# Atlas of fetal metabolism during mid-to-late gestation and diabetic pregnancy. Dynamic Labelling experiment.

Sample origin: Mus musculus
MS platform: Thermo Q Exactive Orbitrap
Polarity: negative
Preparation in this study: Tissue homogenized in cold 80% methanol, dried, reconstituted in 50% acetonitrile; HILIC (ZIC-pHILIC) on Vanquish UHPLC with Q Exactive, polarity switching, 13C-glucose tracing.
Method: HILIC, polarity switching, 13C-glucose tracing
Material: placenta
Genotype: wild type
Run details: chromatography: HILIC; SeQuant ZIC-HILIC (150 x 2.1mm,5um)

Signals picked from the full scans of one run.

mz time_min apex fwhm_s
208.0273 3.31 6.0e4 26
154.9972 3.31 4.7e4 20
136.0059 3.31 4.0e4 29
440.8708 3.31 2.9e4 110
151.0111 3.31 2.7e4 16
134.8931 3.31 1.3e4 32
338.8939 3.31 1.3e4 97
484.8779 3.31 8.8e3 39
246.0562 3.36 9.3e4 51
90.0174 3.36 9.2e4 26
132.0110 3.36 8.2e4 32
196.0638 3.36 4.6e4 48
143.0448 3.36 4.6e4 42
223.1175 3.36 3.1e4 32
316.8785 3.36 2.3e4 51
312.9072 3.36 2.2e4 42
321.0797 3.36 1.9e4 55
246.9915 3.36 1.8e4 26
162.0667 3.36 1.8e4 49
257.0768 3.36 1.7e4 23
302.0654 3.36 1.7e4 20
195.0320 3.36 1.5e4 23
266.1504 3.36 1.4e4 84
226.0086 3.36 1.3e4 29
330.9178 3.36 1.2e4 29
208.9846 3.36 1.2e4 26
94.9760 3.36 1.2e4 88
401.0549 3.36 1.1e4 39
254.0793 3.36 1.1e4 39
237.0540 3.36 1.0e4 22
227.1640 3.36 9.3e3 29
318.8756 3.36 9.1e3 39
180.0401 3.42 6.3e4 39
221.0290 3.42 5.9e4 23
215.0661 3.42 4.5e4 75
144.0288 3.42 3.0e4 52
224.0117 3.42 2.9e4 71
215.1024 3.42 2.2e4 84
99.0186 3.42 1.3e4 103
241.9638 3.42 1.2e4 26
276.0609 3.42 1.2e4 26
314.9042 3.42 1.1e4 19
146.0808 3.47 4.6e4 75
211.0147 3.47 3.5e4 42
166.0454 3.47 2.5e4 39
166.0468 3.47 2.3e4 26
400.1202 3.47 1.8e4 36
165.0543 3.47 1.2e4 45
207.0862 3.47 1.2e4 26
256.0929 3.47 1.1e4 19
378.0761 3.47 8.8e3 20
240.0842 3.53 5.0e4 65
305.2146 3.53 1.3e4 94
218.0911 3.53 1.3e4 29
232.9968 3.53 1.0e4 29
245.1326 3.53 9.0e3 23
79.9555 3.58 7.7e4 126
328.1060 3.58 2.2e4 16
164.0009 3.58 1.9e4 16
306.0618 3.58 1.2e4 16
161.0077 3.64 1.4e5 19
356.0280 3.64 8.8e4 19
379.0140 3.64 6.5e4 13
166.0083 3.64 2.8e4 22
370.9534 3.64 2.7e4 16
133.0491 3.64 2.0e4 42
235.0751 3.64 1.8e4 32
298.9693 3.64 1.6e4 13
166.0261 3.64 1.5e4 16
96.9834 3.64 1.5e4 100
157.0103 3.64 1.3e4 13
94.9822 3.64 1.2e4 71
88.0390 3.69 1.2e5 48
180.0323 3.69 1.0e5 39
166.0240 3.69 4.4e4 26
175.0601 3.69 2.9e4 19
309.1116 3.69 2.7e4 81
166.0108 3.69 2.6e4 13
106.9794 3.69 2.3e4 22
100.0026 3.69 1.6e4 42
163.9862 3.69 1.4e4 84
138.9860 3.69 1.2e4 94
133.0645 3.69 1.2e4 48
146.9860 3.69 1.0e4 36
105.0454 3.74 8.0e4 32
167.0160 3.74 3.3e4 19
251.0777 3.74 2.7e4 22
260.9171 3.74 2.6e4 110
159.0285 3.74 2.5e4 22
377.1042 3.74 2.0e4 22
242.9601 3.74 1.9e4 104
202.0710 3.74 1.8e4 71
200.9499 3.74 1.4e4 100
124.0388 3.74 1.4e4 88
276.1014 3.74 1.3e4 32
116.0783 3.74 1.1e4 36
187.9985 3.80 6.9e4 32
243.1340 3.80 3.5e4 78
203.0313 3.80 3.3e4 19
112.0389 3.80 2.9e4 123
231.0434 3.80 2.9e4 26
166.0226 3.80 2.8e4 22
130.0396 3.80 2.8e4 113
210.0430 3.80 2.8e4 26
136.0501 3.80 2.3e4 55
118.0396 3.80 2.3e4 110
281.1134 3.80 1.9e4 16
261.0538 3.80 1.8e4 74
82.0284 3.80 1.8e4 110
139.0498 3.80 1.5e4 35
243.0799 3.80 1.3e4 45
193.0809 3.84 1.1e5 45
135.0436 3.84 1.1e5 26
163.0386 3.84 8.9e4 22
99.9243 3.84 8.2e4 19
104.0419 3.84 7.3e4 45
257.9237 3.84 6.3e4 149
164.0567 3.84 4.3e4 26
126.9035 3.84 3.5e4 107
124.0058 3.84 2.9e4 29
372.9693 3.84 2.2e4 19
77.9682 3.84 2.1e4 110
168.0651 3.84 1.6e4 16
156.1015 3.90 1.5e5 35
279.0379 3.90 6.8e4 32
199.0368 3.90 6.6e4 42
296.0990 3.90 6.5e4 35
259.9198 3.90 5.4e4 145
470.0070 3.90 4.9e4 142
149.0545 3.90 4.6e4 71
265.0433 3.90 4.4e4 20
380.9041 3.90 3.3e4 113
275.9342 3.90 2.7e4 116
203.1024 3.95 1.0e5 38
129.0178 3.95 1.0e5 48
336.8972 3.95 9.3e4 142
217.0513 3.95 6.8e4 32
253.1297 3.95 6.4e4 35
392.0302 3.95 4.4e4 136
185.0555 3.95 3.9e4 61
288.0886 3.95 3.0e4 16
425.0119 3.95 2.7e4 13
245.0767 4.01 1.3e5 29
351.1314 4.01 8.1e4 16
279.0671 4.01 8.1e4 16
316.1753 4.01 4.6e4 19
110.0345 4.01 4.1e4 45
147.0473 4.01 3.0e4 16
72.9917 4.01 2.8e4 51
225.0870 4.01 1.9e4 113
71.0124 4.06 1.7e5 29
201.0562 4.06 1.3e5 29
89.0176 4.06 1.3e5 23
89.0345 4.06 1.2e5 23
341.0783 4.06 9.7e4 19
287.9887 4.06 7.8e4 23
272.9882 4.06 7.2e4 23
196.0069 4.06 6.6e4 26
338.0358 4.06 6.4e4 20
150.0215 4.06 6.1e4 26
272.9715 4.06 6.1e4 26
408.1399 4.06 5.8e4 20
192.0003 4.06 5.6e4 26
375.1584 4.06 5.6e4 16
348.9516 4.06 5.0e4 23
344.0883 4.06 4.9e4 19
133.0298 4.06 3.7e4 26
366.9617 4.06 3.5e4 19
237.0041 4.06 3.4e4 19
327.0837 4.06 3.1e4 39
200.0599 4.06 3.1e4 32
269.2477 4.06 2.3e4 100
350.1078 4.12 9.7e4 42
271.9743 4.12 9.1e4 26
291.9952 4.12 7.7e4 26
272.9808 4.12 6.3e4 23
292.1391 4.12 6.3e4 26
74.0224 4.12 6.2e4 26
300.1111 4.12 5.1e4 26
258.0781 4.12 4.6e4 19
204.0625 4.12 4.1e4 16
274.9842 4.12 4.0e4 26
84.0077 4.12 3.7e4 32
145.0127 4.12 3.5e4 32
211.0075 4.12 3.1e4 26
192.9967 4.17 1.9e5 29
92.0370 4.17 1.8e5 19
244.1291 4.17 1.1e5 77
92.0423 4.17 8.2e4 23
346.1178 4.17 6.3e4 16
262.0857 4.17 5.0e4 42
162.0216 4.17 3.5e4 16
124.0501 4.17 2.6e4 42
141.0542 4.17 2.2e4 83
157.0116 4.22 2.0e5 19
328.0441 4.22 9.3e4 39
202.0278 4.22 6.0e4 26
237.0869 4.22 5.1e4 22
188.0597 4.22 5.1e4 19
290.0920 4.22 4.3e4 16
291.1990 4.22 3.7e4 42
173.9561 4.22 3.1e4 45
319.0264 4.22 2.6e4 13
227.0311 4.28 2.1e5 13
118.0291 4.28 1.8e5 26
114.0227 4.28 1.8e5 26
301.9988 4.28 1.7e5 13
89.0137 4.28 1.6e5 16
291.0883 4.28 1.6e5 16
232.9235 4.28 1.4e5 16
73.0280 4.28 1.3e5 39
198.1122 4.28 9.3e4 35
387.0754 4.28 8.9e4 13
297.0451 4.28 8.1e4 16
176.0703 4.28 5.3e4 26
359.1237 4.28 3.9e4 22
136.0268 4.28 3.2e4 16
168.0804 4.28 2.8e4 13
168.0569 4.28 2.5e4 112
101.0230 4.33 1.5e5 31
223.0382 4.33 9.8e4 23
360.0702 4.33 8.7e4 45
270.1007 4.33 7.5e4 19
330.1294 4.33 3.8e4 16
199.0711 4.33 3.1e4 47
141.0906 4.33 2.2e4 149
235.0384 4.33 1.9e4 22
230.1134 4.38 1.4e5 29
161.0440 4.38 6.4e4 38
144.9739 4.38 5.4e4 41
229.0922 4.38 5.3e4 19
142.9947 4.38 3.4e4 25
375.0214 4.38 3.1e4 13
183.9662 4.38 2.8e4 155
205.0898 4.38 2.1e4 22
231.0974 4.38 2.0e4 31
178.0530 4.44 5.4e4 41
196.0639 4.44 3.6e4 25
246.0560 4.44 3.5e4 31
150.0159 4.44 3.0e4 22
103.0135 4.44 2.7e4 13
157.0756 4.44 2.4e4 16
153.0003 4.44 2.3e4 13
286.0899 4.44 2.0e4 13
328.1542 4.44 1.4e4 71
322.1131 4.49 8.1e4 44
113.0229 4.49 5.5e4 29
179.0654 4.49 4.8e4 15
181.0354 4.49 1.6e4 16
186.0762 4.49 1.5e4 50
325.1833 4.49 1.4e4 97
120.9950 4.49 1.3e4 22
130.0805 4.55 1.5e5 25
158.0808 4.55 6.6e4 44
173.0917 4.55 6.5e4 99
253.0375 4.55 6.0e4 26
130.0786 4.55 4.5e4 32
128.0282 4.55 4.4e4 18
188.0914 4.55 3.2e4 51
130.0938 4.55 2.7e4 31
253.0854 4.55 2.3e4 139
118.0648 4.55 1.7e4 13
260.1283 4.55 1.5e4 22
251.1141 4.55 1.4e4 13
125.0230 4.55 1.1e4 54
202.1072 4.59 1.9e5 41
140.0702 4.59 1.6e5 125
176.0550 4.59 8.9e4 28
177.0325 4.59 7.8e4 25
131.0829 4.59 7.3e4 35
308.1242 4.59 5.8e4 31
143.0448 4.59 3.9e4 25
174.0757 4.59 3.8e4 60
354.1395 4.59 3.3e4 13
202.0709 4.59 2.5e4 47
200.1028 4.59 2.4e4 25
110.0709 4.59 1.8e4 77
144.1096 4.59 1.7e4 121
155.0083 4.65 1.7e5 19
185.0918 4.65 8.0e4 38
130.0899 4.65 7.7e4 35
158.1171 4.65 6.6e4 31
277.1392 4.65 5.7e4 12
334.0770 4.65 5.5e4 12
120.0552 4.65 4.7e4 31
154.0607 4.65 4.3e4 44
131.0439 4.65 4.0e4 19
129.0309 4.65 3.7e4 19
166.0598 4.65 3.4e4 71
152.0469 4.65 2.9e4 38
96.0077 4.65 2.7e4 146
184.1075 4.65 2.6e4 41
244.1181 4.65 2.5e4 51
199.0600 4.65 2.5e4 143
381.1868 4.65 2.4e4 22
144.0651 4.65 1.7e4 35
247.1652 4.65 1.7e4 15
130.0954 4.65 1.6e4 18
205.1586 4.65 1.5e4 87
160.0963 4.69 9.7e4 38
264.1079 4.69 6.9e4 28
187.0836 4.69 6.5e4 51
126.9035 4.69 5.2e4 19
116.0737 4.69 4.4e4 28
253.0490 4.69 4.4e4 25
849.5008 4.69 3.3e4 22
116.0757 4.69 3.2e4 25
281.0879 4.69 3.0e4 19
213.0763 4.69 2.7e4 118
966.5803 4.69 2.7e4 19
267.0342 4.69 2.5e4 51
182.0479 4.69 2.5e4 16
470.1873 4.69 2.4e4 16
211.1076 4.69 2.3e4 44
220.1178 4.69 2.2e4 28
175.0600 4.69 2.2e4 67
115.0862 4.69 2.2e4 15
240.1423 4.69 2.0e4 111
116.0771 4.69 1.5e4 22
323.1162 4.69 1.5e4 19
181.0605 4.69 1.5e4 41
163.1114 4.69 1.4e4 44
118.0494 4.75 7.6e4 35
270.0827 4.75 6.5e4 28
215.1024 4.75 6.1e4 41
134.0808 4.75 4.9e4 28
201.0868 4.75 4.5e4 41
82.0284 4.75 4.3e4 28
615.3429 4.75 3.9e4 22
732.4222 4.75 2.5e4 19
498.2650 4.75 2.3e4 22
150.0658 4.75 2.2e4 100
116.9581 4.75 2.1e4 109
307.1036 4.75 2.0e4 12
116.0781 4.75 1.9e4 19
265.0932 4.75 1.9e4 25
126.0546 4.75 1.8e4 28
170.0939 4.75 1.7e4 16
176.0913 4.75 1.7e4 19
262.1440 4.75 1.6e4 44
304.1028 4.75 1.6e4 19
411.1255 4.75 1.5e4 28
266.0889 4.75 1.5e4 19
133.0505 4.75 1.5e4 22
95.0237 4.75 1.4e4 28
143.0810 4.75 1.4e4 22
266.1147 4.75 1.4e4 22
181.0857 4.75 1.3e4 35
114.9567 4.75 1.2e4 84
126.0182 4.80 1.5e5 22
144.0288 4.80 1.4e5 22
139.0498 4.80 5.9e4 25
268.0696 4.80 5.6e4 28
295.1498 4.80 5.0e4 28
201.1119 4.80 4.6e4 44
325.1128 4.80 3.9e4 32
148.0359 4.80 3.7e4 16
267.0607 4.80 3.1e4 25
278.1234 4.80 2.7e4 35
215.0912 4.80 2.7e4 54
125.8987 4.80 2.5e4 51
162.0758 4.80 2.3e4 19
283.1323 4.80 2.2e4 28
105.0444 4.80 2.2e4 136
155.0810 4.80 2.1e4 60
192.1017 4.80 1.9e4 38
177.0907 4.80 1.6e4 81
264.1597 4.80 1.6e4 51
94.9821 4.80 1.3e4 32
253.0183 4.85 2.0e5 25
88.0389 4.85 1.8e5 32
880.5431 4.85 1.3e5 28
763.4646 4.85 1.1e5 28
298.0956 4.85 8.3e4 13
116.0659 4.85 7.7e4 25
116.0745 4.85 7.6e4 28
646.3858 4.85 6.8e4 28
384.1512 4.85 5.8e4 28
265.1220 4.85 5.6e4 19
252.0220 4.85 5.2e4 19
157.0968 4.85 4.7e4 28
86.0233 4.85 4.7e4 35
182.0115 4.85 4.2e4 19
235.0074 4.85 3.8e4 19
70.0284 4.85 3.8e4 19
173.0442 4.85 3.6e4 84
117.0672 4.85 3.3e4 28
212.0585 4.85 3.2e4 28
168.0402 4.85 2.8e4 16
418.1820 4.85 2.6e4 80
441.2414 4.85 2.3e4 13
272.0891 4.85 1.8e4 35
100.0389 4.91 2.0e5 19
145.0604 4.91 1.9e5 28
322.0590 4.91 1.4e5 16
119.0335 4.91 1.4e5 26
104.0338 4.91 1.2e5 22
304.0834 4.91 1.1e5 22
84.0440 4.91 1.0e5 22
127.0498 4.91 9.0e4 28
